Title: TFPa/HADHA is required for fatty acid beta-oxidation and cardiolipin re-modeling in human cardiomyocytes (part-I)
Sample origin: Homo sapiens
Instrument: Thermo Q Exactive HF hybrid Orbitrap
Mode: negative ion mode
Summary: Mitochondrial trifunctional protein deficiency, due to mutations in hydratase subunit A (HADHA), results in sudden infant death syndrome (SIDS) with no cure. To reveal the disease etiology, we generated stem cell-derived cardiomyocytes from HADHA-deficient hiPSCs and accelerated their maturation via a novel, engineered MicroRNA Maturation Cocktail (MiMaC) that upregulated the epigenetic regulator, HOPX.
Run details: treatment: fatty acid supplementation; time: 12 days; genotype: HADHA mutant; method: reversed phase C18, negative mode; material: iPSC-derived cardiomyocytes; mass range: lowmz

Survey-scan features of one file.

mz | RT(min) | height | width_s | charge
134.8639 | 0.02 | 8.1e5 | 2 | -
136.8621 | 0.02 | 3.2e5 | 2 | -
189.8574 | 0.03 | 4.5e5 | 3 | -
125.8988 | 0.03 | 4.5e5 | 6 | -
186.8827 | 0.03 | 1.5e5 | 5 | -
230.9800 | 0.04 | 1.8e5 | 7 | -
259.8160 | 0.06 | 2.2e5 | 7 | -
212.9276 | 0.06 | 1.9e5 | 9 | -
179.8408 | 0.06 | 1.9e5 | 6 | -
177.8439 | 0.06 | 1.9e5 | 7 | -
211.2265 | 0.06 | 1.8e5 | 9 | -
118.9230 | 0.07 | 8.5e5 | 6 | -
257.8192 | 0.07 | 6.2e5 | 6 | -
160.8674 | 0.07 | 2.1e5 | 5 | -
346.8822 | 0.07 | 1.2e5 | 6 | -
100.9324 | 0.08 | 1.0e6 | 7 | -
255.8222 | 0.08 | 6.6e5 | 7 | -
171.9097 | 0.08 | 2.3e5 | 19 | -
158.8699 | 0.08 | 2.0e5 | 7 | -
136.8905 | 0.08 | 8.9e5 | 4 | -
115.9195 | 0.08 | 5.9e5 | 7 | -
117.9275 | 0.08 | 5.5e5 | 8 | -
144.9224 | 0.08 | 3.6e5 | 4 | -
135.8937 | 0.08 | 3.3e5 | 4 | -
197.8074 | 0.08 | 3.1e5 | 8 | -
135.9013 | 0.08 | 2.8e5 | 6 | -
195.8102 | 0.08 | 2.5e5 | 6 | -
153.8675 | 0.08 | 2.3e5 | 6 | -
150.8885 | 0.08 | 2.2e5 | 4 | -
494.1063 | 0.08 | 2.1e5 | 5 | -
201.9057 | 0.08 | 1.9e5 | 8 | -
216.8532 | 0.08 | 1.9e5 | 4 | 1
161.9126 | 0.08 | 1.6e5 | 4 | -
200.8583 | 0.08 | 1.5e5 | 3 | -
132.8991 | 0.08 | 1.5e5 | 3 | -
431.1928 | 0.08 | 1.5e5 | 4 | -
100.9247 | 0.08 | 1.3e5 | 11 | -
258.9006 | 0.08 | 1.2e5 | 5 | -
181.8371 | 0.08 | 1.2e5 | 5 | -
283.9688 | 0.08 | 1.2e5 | 9 | -
127.0001 | 0.09 | 7.1e5 | 5 | -
132.0192 | 0.09 | 5.1e5 | 4 | -
114.9330 | 0.09 | 2.2e5 | 7 | -
199.8044 | 0.09 | 1.8e5 | 5 | -
159.9383 | 0.09 | 1.7e5 | 5 | -
118.8985 | 0.09 | 1.3e5 | 3 | -
256.8462 | 0.09 | 1.2e5 | 5 | -
144.9148 | 0.11 | 2.3e5 | 16 | -
155.8646 | 0.11 | 1.3e5 | 5 | -
120.0555 | 0.11 | 4.0e5 | 5 | -
187.9047 | 0.11 | 1.2e5 | 5 | -
127.0004 | 0.14 | 5.5e5 | 4 | -
100.9326 | 0.15 | 7.1e5 | 3 | -
134.0349 | 0.16 | 1.9e5 | 8 | -
107.0238 | 0.18 | 1.9e5 | 6 | -
212.1282 | 0.20 | 4.2e5 | 4 | -
212.0967 | 0.21 | 1.2e5 | 6 | -
116.9333 | 0.24 | 7.8e5 | 7 | -
132.0192 | 0.24 | 4.9e5 | 11 | -
119.9458 | 0.27 | 5.3e5 | 10 | -
212.0151 | 0.27 | 4.9e5 | 7 | -
184.0427 | 0.27 | 1.6e5 | 15 | -
127.0001 | 0.29 | 6.6e5 | 5 | -
243.9532 | 0.29 | 1.6e5 | 13 | -
246.9812 | 0.32 | 1.7e5 | 11 | -
212.9268 | 0.32 | 1.3e5 | 3 | -
119.9458 | 0.35 | 1.1e6 | 5 | -
492.1092 | 0.35 | 4.5e5 | 2 | -
344.8853 | 0.35 | 3.4e5 | 3 | -
346.8822 | 0.35 | 2.6e5 | 1 | -
179.8399 | 0.36 | 8.7e5 | 3 | -
181.8368 | 0.36 | 8.6e5 | 2 | -
259.8160 | 0.36 | 5.1e5 | 2 | -
269.0304 | 0.36 | 4.4e5 | 2 | -
628.0572 | 0.36 | 4.4e5 | 1 | -
177.8439 | 0.36 | 4.2e5 | 2 | -
220.0197 | 0.36 | 4.1e5 | 2 | -
494.1057 | 0.36 | 3.8e5 | 2 | -
183.8338 | 0.36 | 3.5e5 | 2 | -
137.8907 | 0.37 | 1.1e6 | 2 | -
158.8458 | 0.37 | 9.6e5 | 2 | -
187.8603 | 0.37 | 8.9e5 | 2 | -
133.9907 | 0.37 | 8.6e5 | 2 | -
154.8678 | 0.37 | 8.5e5 | 2 | -
254.0799 | 0.37 | 7.8e5 | 1 | -
252.8808 | 0.37 | 7.4e5 | 1 | -
241.0116 | 0.37 | 7.3e5 | 3 | -
194.9053 | 0.37 | 7.2e5 | 2 | -
132.0192 | 0.37 | 6.4e5 | 4 | -
110.9745 | 0.37 | 6.4e5 | 2 | -
152.8827 | 0.37 | 6.2e5 | 2 | -
180.8588 | 0.37 | 5.6e5 | 2 | -
150.8856 | 0.37 | 5.4e5 | 2 | -
157.8617 | 0.37 | 5.0e5 | 2 | -
121.9429 | 0.37 | 4.9e5 | 2 | -
188.0559 | 0.37 | 4.7e5 | 1 | -
394.2632 | 0.37 | 4.4e5 | 2 | -
169.8331 | 0.37 | 4.2e5 | 2 | -
177.8591 | 0.37 | 4.1e5 | 2 | -
156.8649 | 0.37 | 4.0e5 | 2 | -
132.8668 | 0.37 | 3.9e5 | 2 | -
174.8601 | 0.37 | 3.9e5 | 2 | -
189.8571 | 0.37 | 3.7e5 | 2 | -
178.8583 | 0.37 | 3.6e5 | 2 | -
167.8359 | 0.37 | 3.4e5 | 2 | -
151.8731 | 0.37 | 3.0e5 | 2 | -
161.9127 | 0.37 | 2.8e5 | 3 | -
192.0332 | 0.37 | 2.5e5 | 2 | -
171.8306 | 0.37 | 2.3e5 | 2 | -
212.8490 | 0.37 | 2.2e5 | 2 | -
216.1237 | 0.37 | 2.2e5 | 2 | -
202.1079 | 0.37 | 2.0e5 | 1 | -
212.9268 | 0.37 | 1.7e5 | 3 | -
201.0765 | 0.37 | 1.5e5 | 3 | -
259.1191 | 0.37 | 1.5e5 | 2 | -
166.9828 | 0.37 | 1.4e5 | 1 | -
333.0916 | 0.37 | 1.1e6 | 2 | -
390.1592 | 0.37 | 6.6e5 | 2 | -
212.0213 | 0.37 | 4.3e5 | 3 | -
258.1712 | 0.37 | 4.2e5 | 2 | -
125.8720 | 0.37 | 4.0e5 | 2 | -
213.8887 | 0.37 | 3.5e5 | 2 | -
127.8691 | 0.37 | 3.2e5 | 2 | -
215.8859 | 0.37 | 3.0e5 | 2 | -
404.1045 | 0.37 | 3.0e5 | 2 | -
211.0971 | 0.37 | 2.3e5 | 3 | -
118.0035 | 0.37 | 2.3e5 | 15 | -
115.0025 | 0.37 | 1.8e5 | 3 | -
199.0610 | 0.37 | 1.6e5 | 2 | -
186.1129 | 0.38 | 1.0e6 | 3 | -
187.0063 | 0.38 | 9.4e5 | 2 | -
242.0515 | 0.38 | 8.6e5 | 2 | -
192.0482 | 0.38 | 6.3e5 | 2 | -
131.0702 | 0.38 | 5.8e5 | 2 | -
314.9753 | 0.38 | 5.3e5 | 2 | -
337.9798 | 0.38 | 4.3e5 | 2 | -
310.9787 | 0.38 | 4.3e5 | 2 | -
129.0546 | 0.38 | 4.0e5 | 3 | -
207.0116 | 0.38 | 3.8e5 | 2 | -
165.0548 | 0.38 | 3.5e5 | 2 | -
329.1904 | 0.38 | 3.3e5 | 3 | -
433.1406 | 0.38 | 3.1e5 | 2 | -
240.9134 | 0.38 | 2.4e5 | 2 | -
115.0389 | 0.38 | 2.1e5 | 3 | -
155.0703 | 0.38 | 1.9e5 | 3 | -
294.1383 | 0.38 | 1.5e5 | 2 | -
125.0960 | 0.38 | 1.4e5 | 2 | -
306.9741 | 0.39 | 1.0e6 | 2 | -
143.0702 | 0.39 | 6.3e5 | 3 | -
169.0862 | 0.39 | 6.1e5 | 3 | -
426.9680 | 0.39 | 5.1e5 | 2 | -
228.1603 | 0.39 | 3.9e5 | 5 | -
185.0813 | 0.39 | 2.9e5 | 2 | -
134.0059 | 0.39 | 2.1e5 | 2 | -
183.1020 | 0.39 | 2.1e5 | 4 | -
178.0502 | 0.39 | 2.0e5 | 3 | -
163.0756 | 0.39 | 2.0e5 | 2 | -
383.1434 | 0.39 | 1.3e5 | 3 | -
313.1653 | 0.39 | 1.2e5 | 2 | -
256.0594 | 0.39 | 8.0e5 | 3 | -
347.0750 | 0.39 | 7.9e5 | 2 | -
212.0183 | 0.39 | 7.5e5 | 10 | -
137.0235 | 0.39 | 5.9e5 | 2 | -
214.0812 | 0.39 | 5.8e5 | 3 | 1
115.0196 | 0.39 | 5.4e5 | 3 | -
292.0725 | 0.39 | 4.8e5 | 1 | -
214.1444 | 0.39 | 4.7e5 | 3 | -
227.2014 | 0.39 | 4.4e5 | 3 | -
205.0518 | 0.39 | 4.0e5 | 2 | -
116.0701 | 0.39 | 3.5e5 | 2 | -
316.1167 | 0.39 | 3.5e5 | 2 | -
283.0298 | 0.39 | 2.3e5 | 3 | -
118.0399 | 0.40 | 9.3e5 | 3 | -
161.0446 | 0.40 | 8.7e5 | 2 | -
139.9835 | 0.40 | 8.1e5 | 3 | -
106.0399 | 0.40 | 7.3e5 | 18 | -
173.0811 | 0.40 | 5.4e5 | 3 | -
120.0555 | 0.40 | 5.2e5 | 7 | -
109.0395 | 0.40 | 4.7e5 | 5 | -
132.0556 | 0.40 | 4.7e5 | 3 | -
220.1187 | 0.40 | 4.6e5 | 2 | -
144.0557 | 0.40 | 4.0e5 | 24 | -
111.0188 | 0.40 | 3.1e5 | 3 | -
200.1286 | 0.40 | 1.9e5 | 3 | -
241.2169 | 0.40 | 1.4e5 | 2 | -
201.1128 | 0.40 | 1.4e5 | 5 | -
158.0713 | 0.40 | 1.3e5 | 3 | -
148.0427 | 0.41 | 9.7e5 | 3 | -
113.0230 | 0.41 | 6.6e5 | 2 | -
344.1355 | 0.41 | 5.4e5 | 2 | -
143.0340 | 0.41 | 3.3e5 | 2 | -
134.0460 | 0.41 | 3.2e5 | 3 | -
523.0011 | 0.42 | 1.1e6 | 1 | -
294.0936 | 0.42 | 1.1e6 | 1 | -
217.0026 | 0.42 | 1.0e6 | 2 | -
456.9718 | 0.42 | 9.2e5 | 1 | -
200.0535 | 0.42 | 8.8e5 | 3 | -
150.0550 | 0.42 | 8.0e5 | 3 | -
234.9756 | 0.42 | 7.7e5 | 1 | -
230.0466 | 0.42 | 7.7e5 | 1 | -
